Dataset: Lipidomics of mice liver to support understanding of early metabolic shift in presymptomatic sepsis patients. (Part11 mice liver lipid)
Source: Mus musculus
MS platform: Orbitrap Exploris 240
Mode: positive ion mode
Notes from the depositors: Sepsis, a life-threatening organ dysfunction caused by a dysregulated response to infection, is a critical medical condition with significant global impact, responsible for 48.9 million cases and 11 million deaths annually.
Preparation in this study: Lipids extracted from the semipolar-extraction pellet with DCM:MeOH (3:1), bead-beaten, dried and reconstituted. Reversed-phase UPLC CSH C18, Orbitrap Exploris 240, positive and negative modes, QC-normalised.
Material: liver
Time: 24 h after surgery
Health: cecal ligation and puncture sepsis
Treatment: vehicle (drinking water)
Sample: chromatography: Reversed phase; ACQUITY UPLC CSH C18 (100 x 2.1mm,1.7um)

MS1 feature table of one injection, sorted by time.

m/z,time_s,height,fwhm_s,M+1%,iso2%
716.515,402,3.1e5,4,-,-
438.379,402,2.5e5,3,-,-
926.519,404,5.3e5,3,-,-
827.549,405,9.8e5,7,-,-
227.452,405,8.7e5,4,-,-
958.509,406,1.1e6,5,-,-
897.543,406,9.8e5,10,-,-
928.591,407,1.9e6,5,-,-
201.639,407,1.7e6,6,-,-
859.537,407,1.6e6,8,121,-
423.263,407,1.2e6,5,-,-
1262.316,407,9.4e5,6,159,-
1271.313,407,9.1e5,6,-,-
1228.323,408,2.1e6,6,211,-
227.449,408,1.1e6,6,-,-
847.532,408,1.0e6,10,-,-
959.514,408,6.5e5,6,-,-
360.362,408,6.1e5,5,-,-
1229.328,409,2.0e6,7,81,-
896.539,409,2.1e6,6,-,-
1254.330,409,1.7e6,8,152,-
388.394,409,1.1e6,148,-,-
913.528,409,7.9e5,6,-,-
740.558,410,6.3e5,4,-,-
300.145,410,4.9e5,24,-,-
962.530,411,1.2e6,12,51,-
886.511,411,7.7e5,5,-,-
978.505,411,5.3e5,2,-,-
991.529,411,5.3e5,4,-,-
958.509,412,8.3e5,6,-,-
864.623,413,7.1e5,5,-,-
776.579,413,5.0e5,9,-,-
913.198,413,4.6e5,4,-,-
781.557,413,3.8e5,11,-,-
758.562,413,2.8e5,9,-,-
854.250,413,2.0e5,3,-,-
654.510,414,2.5e5,7,-,-
633.449,414,2.2e5,6,-,-
528.411,414,1.6e5,19,-,-
604.493,416,7.6e5,7,44,19
609.448,416,7.0e5,6,40,-
625.423,416,6.5e5,7,45,-
632.525,416,3.6e5,8,35,-
773.578,416,1.8e5,9,-,-
646.541,417,1.6e5,6,-,-
780.554,417,6.5e5,11,-,-
986.216,417,2.4e5,11,63,75
760.629,418,2.8e5,7,47,-
438.379,418,2.2e5,20,-,-
723.538,418,2.0e5,7,-,-
922.552,419,3.1e5,12,-,-
583.433,419,1.9e5,12,-,-
988.547,419,2.8e5,8,78,-
906.507,419,2.5e5,10,-,-
984.526,419,2.4e5,10,51,-
737.641,419,2.1e5,7,-,-
858.526,420,1.2e6,8,57,24
896.473,420,3.3e5,9,-,-
435.770,420,2.4e5,9,47,-
890.639,420,2.3e5,8,63,-
687.220,420,1.8e5,7,-,-
599.407,420,1.7e5,11,-,-
870.541,421,1.2e6,7,53,22
916.537,421,5.3e5,9,55,15
881.510,421,1.9e5,8,-,-
764.522,421,8.3e5,8,48,-
874.491,421,6.9e5,9,59,-
792.593,421,2.5e5,7,52,-
686.219,421,2.5e5,7,-,-
854.040,421,1.6e5,5,-,-
776.232,422,2.1e5,19,-,-
752.522,422,1.7e5,9,-,-
729.590,423,2.7e5,9,67,-
858.599,424,2.5e5,8,-,-
714.507,425,4.9e5,7,44,-
288.922,425,2.6e5,18,-,-
662.231,425,1.6e5,8,-,-
628.495,427,5.4e5,9,46,-
634.451,427,1.7e5,7,-,-
668.178,429,2.4e5,7,-,-
282.905,429,3.4e5,18,-,-
214.918,429,3.0e5,19,-,-
669.176,429,1.8e5,7,57,-
350.892,430,2.5e5,17,-,-
792.248,430,1.9e5,6,49,-
785.285,430,1.7e5,5,-,-
772.292,431,1.3e6,7,72,55
633.449,431,4.7e5,9,-,-
649.423,431,3.6e5,8,-,-
667.176,431,3.2e5,7,-,-
675.440,431,2.0e5,3,-,-
800.322,431,7.0e5,7,75,62
790.248,431,2.6e5,6,-,-
625.423,431,2.1e5,7,-,-
632.525,431,1.7e5,5,-,-
865.642,431,1.7e5,3,-,-
371.241,432,5.8e5,5,-,-
676.552,432,3.3e5,3,-,-
786.310,432,2.7e5,7,76,60
654.509,432,2.5e5,5,-,-
656.525,432,2.4e5,10,-,-
609.449,432,2.4e5,6,-,-
583.577,432,2.3e5,3,-,-
836.200,432,1.9e5,5,-,-
239.149,432,1.9e5,3,-,-
754.536,432,1.3e6,3,-,-
828.554,432,8.1e5,3,53,-
510.488,432,6.5e5,4,-,-
760.199,432,5.9e5,7,62,-
931.529,432,5.3e5,4,-,-
814.536,432,5.3e5,2,-,-
532.470,432,3.7e5,3,-,-
604.494,432,3.4e5,7,-,-
331.248,432,3.2e5,2,-,-
770.511,432,2.9e5,2,-,-
653.475,432,2.6e5,4,-,-
791.248,432,2.5e5,7,-,-
648.519,433,9.1e5,4,41,-
925.514,434,1.9e6,6,49,-
793.559,434,1.9e6,10,-,-
756.554,434,1.1e6,12,57,-
932.620,436,2.0e6,5,62,-
838.616,436,1.6e6,8,-,-
783.995,437,1.0e6,8,-,-
794.563,437,9.1e5,12,-,-
203.081,438,1.6e6,8,-,-
227.449,438,1.1e6,6,-,-
740.523,438,1.3e6,9,-,-
410.762,438,9.0e5,11,-,-
623.503,439,2.1e6,7,-,-
802.474,439,2.0e6,11,52,-
792.519,439,1.6e6,8,116,-
788.513,439,1.1e6,10,-,-
766.575,439,1.0e6,6,-,-
224.128,440,1.0e6,205,-,-
794.060,440,1.6e6,8,-,-
1174.780,440,1.1e6,4,-,-
860.611,440,8.0e5,3,-,-
1183.801,441,9.3e5,4,-,-
770.568,441,5.8e5,5,-,-
801.544,442,9.4e5,5,119,-
848.474,442,9.3e5,5,-,-
805.052,442,1.0e6,3,-,-
866.524,443,8.9e5,6,-,-
872.538,443,7.6e5,7,-,-
889.526,443,7.2e5,3,-,-
360.362,443,5.2e5,10,-,-
870.457,443,4.9e5,4,-,-
828.552,443,4.8e5,7,-,-
862.509,443,3.8e5,4,-,-
554.478,443,1.4e6,8,-,-
659.464,443,1.4e6,5,33,-
675.439,443,1.2e6,6,36,-
709.479,443,7.2e5,5,42,-
725.456,443,5.3e5,5,70,-
938.530,444,5.3e5,5,-,-
854.566,444,3.1e5,5,-,-
683.544,444,3.1e5,4,-,-
438.379,445,2.6e5,6,-,-
806.027,445,2.5e5,5,-,-
829.556,445,2.5e5,4,-,-
575.407,445,1.7e6,7,34,-
555.481,445,5.1e5,7,-,-
730.535,445,2.0e5,4,-,-
558.421,445,1.9e5,5,-,-
559.433,446,1.7e6,6,41,-
582.509,446,5.1e5,5,35,-
512.416,446,2.3e5,5,-,-
526.432,446,2.1e5,4,-,-
528.410,446,1.9e5,5,-,-
361.366,446,1.8e5,3,-,-
596.525,447,2.3e5,3,-,-
228.105,447,1.7e5,4,-,-
282.905,447,1.6e5,3,-,-
898.553,447,3.0e5,6,-,-
659.526,447,2.5e5,5,-,-
771.515,447,2.3e5,3,-,-
238.100,447,2.1e5,6,-,-
875.493,447,1.7e5,4,-,-
371.240,448,6.3e5,8,-,-
749.532,448,4.4e5,8,-,-
874.161,448,3.8e5,3,-,-
896.472,448,2.8e5,5,-,-
423.770,448,2.0e5,3,-,-
816.262,449,7.2e5,5,-,-
896.276,449,5.1e5,3,69,-
300.145,449,4.8e5,10,-,-
518.493,449,4.7e5,4,-,-
819.193,449,4.6e5,3,-,-
632.525,449,3.9e5,3,-,-
859.184,449,3.2e5,3,-,-
236.168,449,2.5e5,7,-,-
908.293,449,1.6e6,5,70,67
388.394,449,1.1e6,14,-,-
609.449,449,1.0e6,4,45,-
625.423,449,9.2e5,4,54,-
817.264,449,8.1e5,5,-,-
894.276,449,7.5e5,4,-,-
557.457,449,5.3e5,5,-,-
558.486,449,5.3e5,4,-,-
